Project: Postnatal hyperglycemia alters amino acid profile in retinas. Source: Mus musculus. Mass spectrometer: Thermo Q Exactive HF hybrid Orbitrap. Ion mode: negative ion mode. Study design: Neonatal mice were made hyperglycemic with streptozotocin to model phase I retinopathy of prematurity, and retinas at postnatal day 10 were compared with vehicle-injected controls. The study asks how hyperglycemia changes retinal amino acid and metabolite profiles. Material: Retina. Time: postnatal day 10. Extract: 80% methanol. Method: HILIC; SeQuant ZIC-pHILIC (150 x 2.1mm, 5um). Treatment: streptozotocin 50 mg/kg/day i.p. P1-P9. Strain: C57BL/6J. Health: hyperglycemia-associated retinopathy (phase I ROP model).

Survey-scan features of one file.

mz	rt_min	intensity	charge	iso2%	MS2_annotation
382.5500	10.71	2.3e5	-	-
538.0827	10.71	2.0e5	1	-
346.0551	10.74	8.3e6	1	1
147.0287	10.74	7.1e5	1	-
179.0550	10.74	6.7e5	-	-
113.0231	10.74	3.7e5	1	-
298.1138	10.79	1.0e6	1	-
294.0285	10.79	6.0e5	1	4
202.0711	10.79	3.1e5	1	-
310.0775	10.81	7.0e5	1	-
367.1047	10.81	3.9e5	1	2
118.0496	10.84	5.1e6	1	-
130.0499	10.84	9.7e5	1	-
123.0601	10.84	4.0e5	-	-
292.0670	10.84	2.9e5	1	-
139.9833	10.84	2.6e5	-	-
256.0950	10.86	3.6e5	1	-
334.1251	10.86	3.3e5	1	-
142.9973	10.86	2.5e5	1	-
318.0953	10.88	3.3e6	1	1
171.0053	10.88	1.4e6	-	-
328.0781	10.88	3.0e5	1	-
346.0885	10.88	2.6e5	1	-
165.0181	10.91	8.0e6	1	1
154.0610	10.91	7.5e6	1	-
387.1646	10.91	1.5e6	1	2
121.0282	10.91	1.2e6	1	-
163.0723	10.91	6.8e5	-	-
197.0210	10.91	3.0e5	-	-
88.0535	10.91	2.9e5	-	-
88.0242	10.93	5.9e5	-	-
130.0340	10.93	3.9e5	-	-
174.9815	10.96	3.5e5	-	-
88.0391	10.99	5.1e7	1	-
130.0608	10.99	4.2e7	1	-
261.1311	10.99	4.4e6	1	1	C8H17N6O4-
392.2009	10.99	1.4e6	1	-
112.0503	10.99	1.1e6	1	-
175.0643	10.99	4.8e5	-	-
283.1131	10.99	4.1e5	-	-
363.0737	10.99	3.6e5	1	-
196.0274	10.99	3.6e5	-	-
131.0579	10.99	3.3e5	-	-
523.2704	10.99	2.3e5	1	-
310.1251	11.01	1.1e6	-	-
152.0429	11.01	5.1e5	-	-
662.1021	11.01	2.7e5	1	-
88.0240	11.06	4.7e5	-	-
190.0347	11.06	2.6e5	-	-
341.0509	11.08	2.9e5	1	-
174.0160	11.10	1.3e6	-	-
174.9824	11.10	1.2e6	1	-
79.9561	11.13	2.8e5	-	-
371.0827	11.13	1.8e5	-	-
175.0235	11.15	1.5e8	1	1
351.0563	11.15	1.7e7	1	2
87.0075	11.15	2.0e6	1	-
115.0024	11.15	1.4e6	1	-
106.0398	11.15	5.7e5	-	-
367.0513	11.15	5.2e5	1	-
385.0622	11.15	1.9e5	-	-
365.0356	11.17	2.8e5	1	-
300.0389	11.20	7.8e6	1	4
359.0423	11.23	3.7e6	1	2
161.0444	11.23	2.1e6	-	-
124.0305	11.23	1.3e6	-	-
174.9809	11.23	8.8e5	-	-
358.0460	11.23	8.6e5	-	-
304.0703	11.23	5.8e5	1	-
337.0774	11.23	3.3e5	1	-
425.0537	11.23	2.2e5	-	-
163.9988	11.23	2.1e5	-	-
550.0687	11.25	2.0e5	-	-
124.0814	11.27	3.1e5	-	-
123.9309	11.27	2.8e5	-	-
123.9807	11.30	2.8e6	1	5
188.0554	11.30	9.8e5	1	-
271.0035	11.30	6.5e5	-	-
248.9492	11.30	3.0e5	-	-
127.0051	11.30	2.4e5	-	-
125.0053	11.33	1.9e6	-	-
83.4937	11.33	3.8e5	-	-
124.0555	11.33	2.8e5	-	-
363.0736	11.33	2.4e5	-	-
293.0113	11.33	2.3e5	-	-
124.0059	11.36	3.0e8	1	5
249.0214	11.36	4.8e7	1	9
499.0511	11.36	7.2e6	1	15
149.9854	11.36	3.4e6	1	4
167.9960	11.36	3.3e6	1	5
79.9561	11.36	3.1e6	-	-
108.0112	11.36	2.5e6	1	4
624.0660	11.36	2.1e6	1	19
374.0361	11.36	1.5e6	1	14
93.9718	11.36	1.2e6	-	-
749.0811	11.36	1.0e6	1	25
543.0411	11.36	8.4e5	1	17
874.0961	11.36	4.8e5	1	25
418.0260	11.36	4.4e5	-	-
145.0919	11.36	3.4e5	-	-
668.0561	11.36	2.9e5	-	-
306.0760	11.40	7.0e6	1	4
125.0093	11.40	6.2e6	-	-
431.0906	11.40	2.4e6	1	9
123.9810	11.40	2.3e6	1	5
125.0032	11.40	8.4e5	-	-
250.0208	11.40	5.7e5	-	-
152.5334	11.40	4.7e5	2	-
145.0284	11.40	2.5e5	-	-
556.1058	11.40	1.9e5	-	-
146.0576	11.43	2.7e5	-	-
248.9520	11.43	2.5e5	-	-
145.0606	11.45	4.4e7	1	-
270.0761	11.45	1.3e6	1	7
314.0659	11.45	2.3e5	-	-
124.0561	11.45	1.8e5	3	-
127.0499	11.48	1.1e6	1	-
145.0295	11.50	3.6e5	-	-
124.0313	11.53	1.4e6	-	-
411.0744	11.56	9.5e5	1	-
286.0596	11.60	1.3e7	1	4
166.0168	11.60	8.6e5	-	-
271.0601	11.60	7.6e5	1	-
110.9840	11.60	7.0e5	-	-
135.0287	11.60	2.7e5	-	-
299.0549	11.60	2.4e5	1	-
146.0756	11.63	5.9e5	1	-
308.0982	11.63	2.2e5	1	-
432.0872	11.63	2.2e5	-	-
146.0125	11.65	7.6e5	-	-
173.9976	11.65	6.9e5	1	-
146.0445	11.68	8.4e7	1	1
128.0340	11.68	3.4e6	1	-
131.0449	11.68	1.7e6	1	-
152.0584	11.68	8.8e5	-	-
307.0729	11.68	7.5e5	1	5
168.0267	11.68	5.2e5	-	-
147.0416	11.68	2.2e5	-	-
175.0369	11.71	2.8e5	-	-
476.1646	11.71	2.0e5	1	-
469.1257	11.71	1.9e5	-	-
174.0395	11.73	9.6e7	1	1
130.0497	11.73	2.5e6	1	-
329.1113	11.73	2.0e6	1	1
146.0764	11.73	7.7e5	-	-
156.0290	11.73	2.4e5	-	-
102.0547	11.76	7.2e6	1	-
114.0184	11.76	4.6e5	-	-
244.0584	11.79	1.3e7	1	1
96.9683	11.79	6.1e6	-	-
182.0576	11.79	4.2e6	1	-
78.9578	11.79	1.4e6	-	-
122.9840	11.79	7.2e5	-	-
95.9605	11.79	6.6e5	-	-
152.0106	11.79	4.2e5	-	-
167.0342	11.79	3.4e5	-	-
106.0398	11.81	3.4e5	-	-
427.1244	11.81	2.5e5	1	-
161.0444	11.86	4.9e5	1	-
132.0560	11.86	3.1e5	-	-
315.0958	11.89	4.8e5	1	-
150.0330	11.89	2.1e5	-	-
300.0484	11.89	1.9e5	1	-
160.0603	11.91	2.2e6	1	-
166.0280	11.91	5.2e5	-	-
132.0020	11.91	4.3e5	1	-
88.0391	11.94	3.0e6	1	-
225.0985	11.94	8.0e5	1	-
115.0024	11.94	5.3e5	-	-
154.0109	11.94	3.1e5	1	-
132.0288	11.96	5.5e7	1	1
137.0393	11.96	1.8e6	-	-
287.0491	11.96	2.0e5	-	-
74.0234	11.99	4.2e6	1	-
132.0560	11.99	5.4e5	1	-
171.0052	12.01	7.2e6	1	-
304.0433	12.01	1.6e6	1	-
175.0236	12.01	8.4e5	-	-
224.0226	12.01	7.5e5	1	5
343.0195	12.01	2.1e5	-	-
229.0110	12.04	1.8e6	1	1
214.0476	12.06	6.1e6	1	1
426.0217	12.06	1.5e6	1	-
173.0079	12.09	4.1e5	1	-
362.0312	12.09	2.5e5	-	-
104.0340	12.11	3.6e6	1	-
112.0391	12.11	2.8e6	1	-
190.0169	12.11	2.4e6	-	-
135.0286	12.11	1.2e6	1	-
207.0137	12.11	3.9e5	-	-
115.0429	12.11	2.9e5	-	-
194.0240	12.11	2.5e5	-	-
323.0280	12.19	2.5e6	1	-
274.1039	12.21	4.2e6	1	1
606.0743	12.21	3.9e6	1	4
273.0376	12.21	8.4e5	1	2
302.5329	12.21	6.4e5	1	-
487.0998	12.21	3.6e5	1	3
210.0275	12.23	2.9e6	1	1
174.0873	12.25	1.5e6	1	1
131.0813	12.25	6.5e5	1	-
203.0664	12.25	5.8e5	1	2
117.0180	12.28	7.0e6	1	1
147.0286	12.30	9.8e6	1	1
73.0282	12.30	2.1e5	-	-
613.1400	12.34	3.5e5	1	5
134.0460	12.34	2.0e5	1	-
168.9896	12.36	2.4e5	1	-
347.0393	12.47	5.4e5	1	2
253.0494	12.47	2.8e5	1	5
165.0393	12.56	2.9e5	-	-
87.0075	12.59	1.7e6	1	1
111.0075	12.59	4.3e5	-	-
129.0180	12.61	3.1e6	1	1
145.0130	12.61	7.2e5	1	-
101.0231	12.61	3.7e5	1	-
99.0075	12.63	2.5e5	-	-
191.0187	12.65	6.7e6	1	1
209.0292	12.65	2.7e6	-	-
383.0463	12.65	5.6e5	1	-
401.0567	12.68	9.8e5	1	3
239.0336	12.68	7.1e5	1	4
419.0673	12.68	7.0e5	1	4
139.9810	12.68	2.1e5	-	-
281.0303	12.72	1.8e6	1	1
409.0425	12.72	2.3e5	1	5
140.0104	12.74	2.8e7	1	1
229.0111	12.76	5.9e5	-	-
237.9880	12.78	4.7e6	1	1
307.0066	12.78	1.0e6	1	3
288.9961	12.78	7.9e5	1	3
140.0401	12.78	2.4e5	-	-
103.0024	12.78	2.2e5	-	-
326.9882	12.81	2.1e5	1	-
322.0440	12.83	7.0e5	1	-
335.9651	12.83	3.8e5	-	-
96.9682	12.85	4.4e7	1	1
78.9578	12.85	8.3e6	-	-
176.9348	12.85	4.9e6	-	-
194.9454	12.87	1.6e7	1	1
292.9229	12.87	4.0e6	1	2
390.9000	12.87	5.6e5	-	-
216.9276	12.87	2.3e5	-	-
96.9513	12.90	4.0e5	-	-
259.0218	12.92	5.5e5	1	-
356.9989	12.92	2.3e5	1	4
96.9855	12.94	4.6e5	-	-
512.8225	12.94	3.2e5	1	-
414.8454	12.94	2.3e5	-	-
96.9593	12.96	2.9e5	-	-
132.9848	13.01	6.9e5	1	-
133.0398	13.01	4.8e5	-	-
106.0398	13.01	2.7e5	-	-
96.9850	13.01	2.1e5	-	-
230.9903	13.03	8.0e5	1	-
333.0588	13.03	2.8e5	1	-
96.9513	13.03	2.7e5	-	-
435.1184	13.03	2.6e5	1	-
314.9049	13.03	1.9e5	-	-
133.0127	13.06	7.2e7	1	1
115.0024	13.06	5.6e6	1	1
168.9896	13.06	5.1e5	1	-
275.0212	13.06	4.9e5	1	-
412.8817	13.06	1.8e5	-	-
71.0126	13.08	2.6e5	-	-
445.0525	13.21	7.0e5	1	3
289.0325	13.24	4.9e5	1	-
505.9880	13.28	4.5e5	-	-
319.0430	13.28	2.3e5	1	-
254.9126	13.30	4.9e5	-	-
96.9590	13.35	4.8e5	-	-
565.0473	13.40	6.7e6	1	4	Uridine diphosphate glucose, C15H24N2O17P2 [M-H]-
402.9943	13.40	1.7e6	1	2
282.0196	13.40	3.4e5	2	-
560.1401	13.40	2.4e5	1	4
304.9815	13.40	2.2e5	-	-
304.9909	13.40	2.1e5	-	-
135.0285	13.47	1.4e7	1	1
179.0550	13.47	8.9e6	1	1
207.0136	13.47	7.0e6	1	1
423.0219	13.47	3.1e5	1	3
314.0182	13.47	2.4e5	1	-
394.0669	13.47	2.0e5	-	-
161.0443	13.47	1.9e5	1	-
277.0323	13.49	1.5e6	1	2
395.0632	13.49	9.1e5	1	3
221.0593	13.49	4.8e5	1	5
174.9458	13.49	3.5e5	-	-
415.0360	13.49	2.2e5	1	4
271.9995	13.51	5.8e5	1	4
189.0507	13.54	3.4e5	1	-
404.0135	13.56	2.9e5	1	-
195.9911	13.58	1.5e6	1	4
124.0061	13.58	8.4e5	1	4
152.0011	13.58	3.6e5	1	4
362.0501	13.60	5.6e6	1	1
460.0272	13.60	3.4e5	-	-
180.5207	13.63	3.8e5	1	-
184.9846	13.65	6.3e5	-	-
401.0595	13.81	2.9e6	1	2
259.0219	13.81	1.4e6	1	2
563.1129	13.81	2.1e5	1	5
303.0828	13.84	9.1e6	1	1	spaglumic acid, C11H16N2O8 [M-H]-
285.0723	13.84	1.1e6	1	1
151.0368	13.84	7.4e5	2	-
607.1740	13.84	3.6e5	1	6
275.0879	13.86	2.2e6	1	1
489.0759	13.86	5.9e5	1	3
459.0654	13.86	2.0e5	1	-
106.0398	13.91	6.2e5	1	-
107.0350	13.91	2.4e5	-	-
425.0802	13.93	7.8e5	1	7
402.0103	13.93	2.2e5	-	-
289.0672	14.09	4.6e5	1	2
535.0843	14.13	2.7e5	2	-
146.0446	14.18	2.3e5	1	-
236.0228	14.29	8.2e5	1	4
209.0293	14.39	4.1e5	1	-
205.0344	14.39	3.2e5	1	1
165.0393	14.39	2.1e5	-	-
166.9739	14.44	6.7e5	1	-
611.1445	14.52	2.9e6	1	6
305.0682	14.52	1.5e6	2	-
247.0565	14.54	2.4e5	1	2
88.9867	14.56	1.4e6	1	1
261.0722	14.56	3.3e5	1	-
194.9353	14.67	2.7e5	-	-
174.9363	14.69	3.3e5	-	-
204.9980	14.69	2.6e5	1	-
96.9587	14.71	2.3e7	-	-
84.0078	14.74	5.2e5	-	-
442.0165	14.76	7.6e5	1	-
96.9759	14.78	3.8e5	-	-
336.0155	14.78	2.5e5	-	-
118.9407	14.80	4.1e5	-	-
96.9587	14.82	3.3e7	1	5
194.9263	14.82	2.1e7	1	9
195.9258	14.82	2.9e5	-	-
97.9581	14.82	2.1e5	-	-
176.9158	14.82	2.0e5	-	-
173.0080	14.84	3.3e6	1	1
129.0180	14.84	9.1e5	1	-
314.8764	14.84	2.1e5	-	-
138.9694	14.84	2.0e5	-	-
216.9085	14.88	9.1e5	-	-
85.0282	14.88	2.5e5	1	-
96.9418	14.93	2.2e5	-	-
288.9866	14.97	8.2e5	1	4
294.9928	14.97	3.5e5	1	3
338.9882	15.04	3.6e5	1	3
191.0185	15.09	2.7e7	1	1
111.0075	15.09	1.0e6	1	-
190.9718	15.13	2.0e5	1	-
230.5289	15.31	2.5e5	2	-
462.0665	15.31	2.2e5	1	4
172.9569	16.67	4.6e5	-	-
159.5263	16.98	2.0e6	2	-
320.0615	17.01	2.6e7	1	2
302.0513	17.01	4.3e6	1	1
641.1319	17.01	1.1e6	1	6
240.0507	17.01	7.1e5	1	-
216.0505	17.01	4.9e5	1	2
663.1140	17.01	3.5e5	1	5
418.0293	17.01	2.4e5	1	5
419.9871	17.01	2.2e5	1	-
342.0436	17.03	6.9e5	1	-
110.0235	17.03	3.5e5	1	-
418.0387	17.03	2.2e5	1	4
111.0075	17.05	2.6e5	1	-
364.0257	17.11	2.2e5	1	-
106.0398	17.18	4.3e5	-	-
131.0813	17.59	2.5e5	1	-
116.9273	18.25	2.1e5	-	-
319.0629	19.14	1.9e5	-	-
145.0970	19.19	5.1e6	1	-
185.0897	19.19	2.3e5	1	-
153.1113	19.21	2.5e5	-	-
318.8575	19.39	2.1e5	-	-
172.9568	20.01	8.3e5	-	-
195.0853	20.12	3.7e5	1	-
173.1032	20.16	3.1e6	1	-
131.0813	20.16	2.8e5	1	-
183.1116	20.21	4.9e5	-	-
90.9701	22.04	2.8e5	-	-
80.0105	24.54	1.6e6	1	-
162.9588	24.56	1.1e7	1	1
228.9311	24.56	6.6e6	1	1
188.9383	24.56	5.8e6	1	1
166.9561	24.56	5.2e6	-	-
122.9662	24.56	5.0e6	1	1
294.9030	24.56	2.2e6	1	2
140.9769	24.56	1.0e6	1	1
268.9238	24.56	8.2e5	1	1
272.9212	24.56	7.9e5	-	-
96.9870	24.56	6.4e5	-	-
124.0003	24.56	3.0e5	-	-
440.8599	24.56	2.7e5	1	-
100.9843	24.58	1.5e7	1	1
144.9742	24.58	4.9e6	1	1
184.9669	24.58	3.7e6	-	-
